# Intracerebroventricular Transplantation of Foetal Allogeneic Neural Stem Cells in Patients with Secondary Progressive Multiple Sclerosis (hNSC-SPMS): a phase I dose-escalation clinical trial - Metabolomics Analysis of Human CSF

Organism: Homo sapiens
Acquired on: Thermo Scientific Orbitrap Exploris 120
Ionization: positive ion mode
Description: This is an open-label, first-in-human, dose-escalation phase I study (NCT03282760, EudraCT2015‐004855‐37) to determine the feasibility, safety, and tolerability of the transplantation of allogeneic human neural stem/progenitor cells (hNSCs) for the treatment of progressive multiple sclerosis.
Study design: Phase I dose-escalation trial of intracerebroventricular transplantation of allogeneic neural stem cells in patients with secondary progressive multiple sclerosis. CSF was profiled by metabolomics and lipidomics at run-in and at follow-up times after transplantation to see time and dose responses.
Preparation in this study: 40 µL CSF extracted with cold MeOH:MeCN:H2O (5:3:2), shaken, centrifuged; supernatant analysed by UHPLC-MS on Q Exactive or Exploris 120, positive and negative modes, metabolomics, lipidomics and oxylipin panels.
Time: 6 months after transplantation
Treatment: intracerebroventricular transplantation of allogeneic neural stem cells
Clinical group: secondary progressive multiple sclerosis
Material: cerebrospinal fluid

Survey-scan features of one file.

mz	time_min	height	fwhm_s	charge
87.081	1.45	2.1e5	50	-
629.196	1.45	6.7e4	64	-
225.043	1.45	4.2e4	56	-
143.040	1.45	9.9e4	45	-
177.967	1.45	4.6e4	51	-
99.014	1.46	2.2e5	4	-
170.096	1.46	1.3e5	68	-
120.081	1.47	3.8e5	13	-
157.086	1.47	4.3e4	43	-
114.074	1.49	1.3e5	54	-
117.055	1.49	1.1e5	54	-
169.960	1.50	5.2e4	46	-
96.961	1.50	3.9e4	56	-
99.014	1.51	2.0e5	6	-
100.076	1.51	4.4e5	25	-
129.055	1.51	6.4e4	53	-
154.967	1.52	5.2e4	48	-
281.051	1.52	4.0e4	42	-
174.977	1.53	3.8e4	40	-
236.939	1.54	5.3e4	35	-
155.107	1.54	4.1e4	57	-
151.950	1.55	1.3e5	48	-
110.522	1.55	5.9e4	3	-
120.089	1.55	5.4e4	55	-
135.081	1.55	4.7e4	56	-
99.014	1.58	1.8e5	2	-
167.963	1.58	8.7e4	46	-
110.522	1.60	6.0e4	2	-
266.884	1.61	6.6e4	44	-
90.008	1.62	8.4e4	3	-
156.042	1.62	5.1e4	15	-
99.014	1.63	1.8e5	4	-
284.266	1.63	4.9e4	55	-
110.522	1.63	6.8e4	3	-
103.039	1.65	1.7e5	54	-
441.189	1.65	4.4e4	24	-
112.519	1.65	4.0e4	5	-
90.008	1.66	8.6e4	1	-
237.221	1.66	7.3e4	66	-
171.959	1.66	4.5e4	48	-
101.060	1.68	4.6e4	3	-
90.008	1.69	7.3e4	1	-
275.889	1.69	1.0e5	50	-
157.086	1.69	4.0e4	11	-
99.044	1.70	7.7e4	54	-
110.522	1.70	6.1e4	2	-
241.216	1.70	4.4e4	65	-
253.216	1.71	1.3e5	67	-
163.940	1.71	3.8e4	36	-
194.118	1.71	1.6e5	1	-
303.884	1.71	1.6e5	35	-
90.008	1.72	7.6e4	3	-
187.960	1.73	4.9e4	35	-
247.167	1.73	1.5e5	1	-
252.073	1.74	2.7e5	1	-
204.967	1.74	1.1e5	38	-
406.097	1.74	7.8e4	1	-
173.078	1.74	6.8e4	1	-
405.238	1.74	1.3e5	68	-
220.118	1.74	1.3e5	2	-
232.154	1.75	1.7e5	1	-
90.008	1.75	8.8e4	2	-
166.086	1.75	6.6e4	4	-
227.983	1.75	6.1e4	11	-
219.107	1.75	6.3e5	1	-
659.840	1.75	1.4e5	1	-
110.522	1.75	8.4e4	3	-
217.105	1.76	1.6e5	1	-
173.128	1.76	1.4e5	2	-
195.123	1.76	6.3e4	2	-
232.027	1.76	3.9e4	1	-
155.118	1.76	7.5e4	2	-
298.097	1.77	5.9e5	1	-
157.084	1.77	3.7e5	2	-
247.129	1.77	2.4e5	1	-
149.956	1.77	2.4e5	16	-
136.112	1.77	1.0e5	2	-
174.112	1.77	5.6e4	2	-
229.155	1.77	5.5e4	1	-
121.966	1.77	2.1e5	4	-
115.964	1.77	1.3e5	54	-
123.964	1.77	1.2e5	4	-
258.218	1.77	7.1e4	1	-
146.118	1.77	7.0e4	1	-
238.107	1.77	6.0e4	1	-
261.131	1.78	2.4e5	1	-
152.107	1.78	2.3e5	1	-
239.149	1.78	1.7e5	1	-
176.074	1.78	7.5e4	1	-
257.147	1.78	3.9e4	4	-
105.954	1.78	3.8e4	3	-
432.047	1.78	7.0e5	1	-
434.044	1.78	3.8e5	1	-
261.144	1.78	3.2e5	1	-
172.133	1.78	2.7e5	1	-
159.092	1.78	1.5e5	1	-
231.120	1.78	6.5e4	1	-
411.094	1.78	4.2e4	7	-
195.113	1.79	4.5e5	1	-
199.988	1.79	3.6e5	45	-
154.990	1.79	3.3e5	6	-
140.068	1.79	3.0e5	7	-
190.979	1.79	2.4e5	44	-
192.976	1.79	1.2e5	41	-
283.175	1.79	1.1e5	2	-
194.975	1.79	9.5e4	29	-
87.092	1.79	6.3e4	2	-
117.960	1.79	5.4e4	50	-
83.060	1.79	5.3e4	2	-
634.151	1.79	4.7e4	5	-
561.128	1.79	4.7e4	6	-
180.102	1.79	4.3e4	2	-
305.157	1.79	1.5e5	1	-
295.129	1.79	1.4e5	1	-
158.096	1.79	1.3e5	1	-
169.134	1.79	1.3e5	1	-
197.128	1.79	1.1e5	1	-
156.991	1.79	9.7e4	8	-
209.165	1.79	9.1e4	1	-
115.076	1.79	6.7e4	2	-
157.989	1.79	5.8e4	7	-
229.137	1.79	5.0e4	1	-
173.081	1.79	4.2e4	2	-
158.986	1.79	4.0e4	9	-
158.118	1.80	1.8e5	1	-
344.228	1.80	1.5e5	1	-
303.999	1.80	1.3e5	1	-
349.183	1.80	1.3e5	1	-
225.110	1.80	8.0e4	2	-
227.125	1.80	6.7e4	1	-
327.201	1.80	6.3e4	1	-
365.194	1.80	5.0e4	21	-
246.170	1.80	4.7e5	1	-
183.099	1.80	3.8e5	1	-
150.128	1.80	1.1e5	1	-
143.107	1.80	9.9e4	1	-
160.097	1.80	8.7e4	1	-
388.254	1.80	2.1e5	1	-
744.681	1.80	1.6e5	1	-
744.865	1.80	1.1e5	2	-
819.249	1.80	8.7e4	1	-
818.847	1.80	6.8e4	1	-
110.522	1.81	1.9e5	4	-
835.982	1.81	7.1e5	1	-
891.447	1.81	7.0e5	1	1
834.920	1.81	6.2e5	1	-
954.979	1.81	5.9e5	1	-
890.448	1.81	5.9e5	1	-
955.050	1.81	5.6e5	1	2
955.264	1.81	5.5e5	1	-
891.381	1.81	5.4e5	1	3
891.781	1.81	5.4e5	1	1
890.581	1.81	5.3e5	1	-
786.748	1.81	5.2e5	1	1
954.050	1.81	5.2e5	1	-
836.107	1.81	5.1e5	1	1
955.407	1.81	5.0e5	1	1
835.732	1.81	5.0e5	1	2
954.122	1.81	4.9e5	1	-
955.335	1.81	4.7e5	1	1
890.513	1.81	4.7e5	1	-
834.858	1.81	4.5e5	1	-
786.924	1.81	4.4e5	1	-
786.689	1.81	4.4e5	1	1
836.169	1.81	4.2e5	1	1
953.979	1.81	4.2e5	1	-
834.983	1.81	4.1e5	1	-
786.866	1.81	4.0e5	1	-
786.807	1.81	3.9e5	1	-
891.914	1.81	3.9e5	1	1
785.748	1.81	3.6e5	1	-
890.647	1.81	3.6e5	1	-
891.313	1.81	3.6e5	1	3
786.630	1.81	3.4e5	1	-
890.381	1.81	3.3e5	1	-
953.906	1.81	3.3e5	1	-
785.924	1.81	3.2e5	1	-
954.265	1.81	2.7e5	1	-
954.193	1.81	2.7e5	1	-
890.714	1.81	2.5e5	1	-
743.096	1.81	2.4e5	1	-
892.846	1.81	2.2e5	1	-
892.712	1.81	2.1e5	2	1
786.984	1.81	2.1e5	1	-
955.621	1.81	1.9e5	1	2
835.169	1.81	1.7e5	1	-
742.984	1.81	1.6e5	1	-
956.477	1.81	1.6e5	1	-
835.234	1.81	1.6e5	2	-
835.544	1.81	1.3e5	1	-
872.372	1.81	1.2e5	2	-
934.682	1.81	9.7e4	2	-
892.313	1.81	9.0e4	1	3
830.419	1.81	8.7e4	1	-
742.151	1.81	8.5e4	1	-
786.101	1.81	7.7e4	2	-
830.543	1.81	7.6e4	1	-
832.171	1.81	7.3e4	2	-
414.159	1.82	1.6e5	1	-
957.619	1.82	9.0e4	1	-
837.918	1.82	1.2e5	2	-
885.845	1.82	8.8e4	2	-
279.994	1.83	6.6e5	1	-
99.014	1.83	2.4e5	9	-
837.794	1.83	1.5e5	2	-
958.547	1.83	1.2e5	2	-
893.645	1.83	1.1e5	2	3
145.050	1.83	6.3e5	6	-
114.091	1.83	5.4e5	1	-
313.274	1.83	4.8e5	14	-
186.956	1.83	4.1e5	2	-
271.227	1.83	3.6e5	16	-
171.993	1.83	2.5e5	3	-
121.065	1.83	2.3e5	2	-
459.257	1.83	1.7e5	2	-
151.950	1.83	1.7e5	4	-
189.148	1.83	1.7e5	1	-
297.242	1.83	1.4e5	19	-
132.102	1.83	1.1e5	14	-
130.967	1.83	1.1e5	2	-
837.605	1.83	9.3e4	2	-
148.977	1.83	8.4e4	3	-
181.072	1.83	7.9e4	10	-
90.007	1.83	6.6e4	7	-
95.061	1.84	5.7e5	3	-
84.045	1.84	5.4e5	5	-
215.125	1.84	4.4e5	1	-
211.130	1.84	3.9e5	1	-
119.086	1.84	3.7e5	10	-
127.039	1.84	3.6e5	6	-
199.988	1.84	3.0e5	4	-
171.138	1.84	2.9e5	2	-
100.076	1.84	2.8e5	11	-
192.066	1.84	2.3e5	1	-
149.953	1.84	2.0e5	5	-
297.082	1.84	1.9e5	14	-
176.972	1.84	1.9e5	2	-
192.976	1.84	1.9e5	7	-
269.211	1.84	1.8e5	14	-
144.066	1.84	1.8e5	11	-
102.055	1.84	1.7e5	9	-
115.964	1.84	1.6e5	6	-
158.003	1.84	1.4e5	3	-
253.141	1.84	1.2e5	2	-
273.097	1.84	1.1e5	15	-
128.071	1.84	1.1e5	9	-
253.216	1.84	1.1e5	15	-
239.175	1.84	1.1e5	1	-
124.039	1.84	9.8e4	5	-
126.055	1.84	9.4e4	8	-
153.948	1.84	8.0e4	5	-
200.972	1.84	7.7e4	12	-
136.062	1.84	7.2e4	12	-
172.977	1.84	7.1e4	1	-
163.039	1.84	5.0e5	1	-
190.979	1.84	2.9e5	8	-
372.100	1.84	2.3e5	15	-
299.258	1.84	2.0e5	14	-
115.076	1.84	1.5e5	1	-
89.008	1.84	1.5e5	19	-
152.047	1.84	8.6e4	12	-
341.305	1.84	6.5e4	6	-
344.215	1.84	6.3e4	11	-
170.469	1.84	5.9e4	6	-
94.045	1.84	3.0e5	12	-
169.084	1.84	1.7e5	1	-
255.232	1.84	1.5e5	18	-
156.991	1.84	1.4e5	10	-
283.188	1.84	9.4e4	2	-
385.220	1.85	5.9e5	1	-
111.519	1.85	4.1e5	13	-
363.238	1.85	3.8e5	1	-
269.172	1.85	3.0e5	1	-
255.156	1.85	9.8e4	2	-
114.055	1.85	8.0e4	9	-
213.142	1.85	5.9e5	2	1
405.239	1.85	1.3e5	16	-
267.120	1.85	9.3e4	1	-
185.081	1.85	7.8e4	5	-
314.277	1.85	7.4e4	17	-
155.107	1.85	6.6e4	11	-
295.115	1.85	5.4e4	4	-
174.029	1.85	5.3e4	11	-
373.098	1.86	1.7e5	15	-
256.263	1.86	1.3e5	15	-
448.291	1.86	1.0e5	6	-
389.112	1.86	7.8e4	14	-
102.092	1.86	7.6e4	4	-
147.031	1.86	6.5e4	5	-
187.096	1.86	6.5e4	5	-
281.248	1.86	6.4e4	17	-
279.232	1.86	5.6e4	12	-
341.268	1.86	4.1e4	2	-
150.014	1.86	3.9e4	4	-
102.034	1.86	4.4e5	10	-
98.014	1.86	2.4e5	65	-
345.227	1.86	2.2e5	1	-
111.522	1.86	2.2e5	14	-
169.086	1.86	9.3e4	5	-
862.602	1.86	7.4e4	3	-
361.222	1.87	2.7e5	16	-
257.168	1.87	1.7e5	2	-
170.096	1.87	1.6e5	18	-
377.186	1.87	1.4e5	1	-
113.017	1.87	1.4e5	16	-
764.201	1.87	1.1e5	2	-
169.122	1.87	9.5e4	4	-
73.065	1.87	7.6e4	1	-
112.520	1.87	6.3e4	8	-
173.030	1.87	5.0e4	4	-
95.044	1.87	4.7e4	8	-
329.160	1.87	6.1e5	17	1
211.144	1.87	4.3e5	2	-
321.131	1.87	3.1e5	1	-
611.362	1.87	2.9e5	1	-
523.309	1.87	2.6e5	1	-
343.212	1.87	2.6e5	15	-
606.406	1.87	2.5e5	1	-
110.060	1.87	9.8e4	2	-
73.532	1.87	8.0e4	6	-
209.115	1.87	7.0e4	4	-
411.094	1.87	6.7e4	5	-
595.156	1.87	5.0e4	17	-
157.013	1.87	4.5e4	9	-
99.014	1.88	3.4e5	3	-
650.433	1.88	2.3e5	1	-
93.504	1.88	1.5e5	8	-
194.975	1.88	1.3e5	8	-
112.520	1.88	8.9e4	2	-
99.012	1.88	8.4e4	5	-
143.107	1.88	6.3e4	2	-
859.476	1.88	6.2e4	1	-
272.230	1.88	6.2e4	13	-
149.117	1.88	6.3e5	1	-
441.246	1.88	2.9e5	1	-
90.008	1.88	1.4e5	6	-
767.092	1.88	1.1e5	1	-
171.985	1.88	6.6e4	7	-
283.115	1.88	6.4e4	2	-
487.110	1.88	4.4e4	15	-
114.017	1.89	1.9e5	8	-
194.115	1.89	1.8e5	2	-
172.133	1.89	1.2e5	2	-
103.508	1.89	1.1e5	7	-
94.502	1.89	9.7e4	7	-
862.853	1.89	6.1e4	4	-
95.502	1.89	6.1e4	5	-
859.351	1.89	5.5e4	2	-
155.992	1.89	5.3e4	2	-
153.091	1.89	4.7e4	9	-
223.180	1.89	4.5e4	2	-
360.319	1.89	3.8e4	2	-
281.172	1.89	9.4e4	4	-
265.104	1.89	8.1e4	4	-
285.242	1.89	5.8e4	9	-
185.154	1.89	5.2e4	2	-
127.075	1.89	4.9e4	7	-
215.125	1.89	6.2e5	1	-
131.974	1.89	2.4e5	12	-
77.999	1.89	1.5e5	13	-
594.158	1.89	8.4e4	19	-
217.180	1.89	6.1e4	4	-
118.050	1.89	5.2e4	13	-
183.988	1.89	4.7e4	3	-
108.015	1.89	4.1e4	2	-
387.745	1.90	2.8e5	1	-
273.167	1.90	2.7e5	2	-
409.758	1.90	2.3e5	1	-
669.404	1.90	2.1e5	1	-
431.771	1.90	2.0e5	1	-
620.422	1.90	1.9e5	1	-
664.448	1.90	1.9e5	1	-
581.351	1.90	1.7e5	1	-
368.209	1.90	1.5e5	1	-
109.101	1.90	1.5e5	2	-
407.280	1.90	1.3e5	1	-
379.231	1.90	1.1e5	1	-
398.767	1.90	1.0e5	1	-
251.185	1.90	9.3e4	1	-
303.058	1.90	8.5e4	5	-
104.507	1.90	7.3e4	6	-
167.999	1.90	6.4e4	15	-
166.086	1.90	3.9e4	4	-
212.047	1.90	3.5e5	1	-
97.515	1.90	2.9e5	19	-
118.528	1.90	2.7e5	16	-
102.509	1.90	2.1e5	8	-
412.236	1.90	1.5e5	1	-
115.016	1.90	1.1e5	9	-
214.044	1.90	1.1e5	2	-
311.146	1.90	5.6e4	4	-
153.127	1.90	5.2e4	3	-
225.112	1.90	5.0e4	3	-
112.967	1.90	4.9e4	10	-
179.106	1.90	4.7e4	7	-
105.520	1.90	4.5e4	4	-
295.152	1.90	4.1e4	3	-
175.034	1.91	3.0e5	3	-
137.133	1.91	2.7e5	1	-
116.015	1.91	7.0e4	7	-
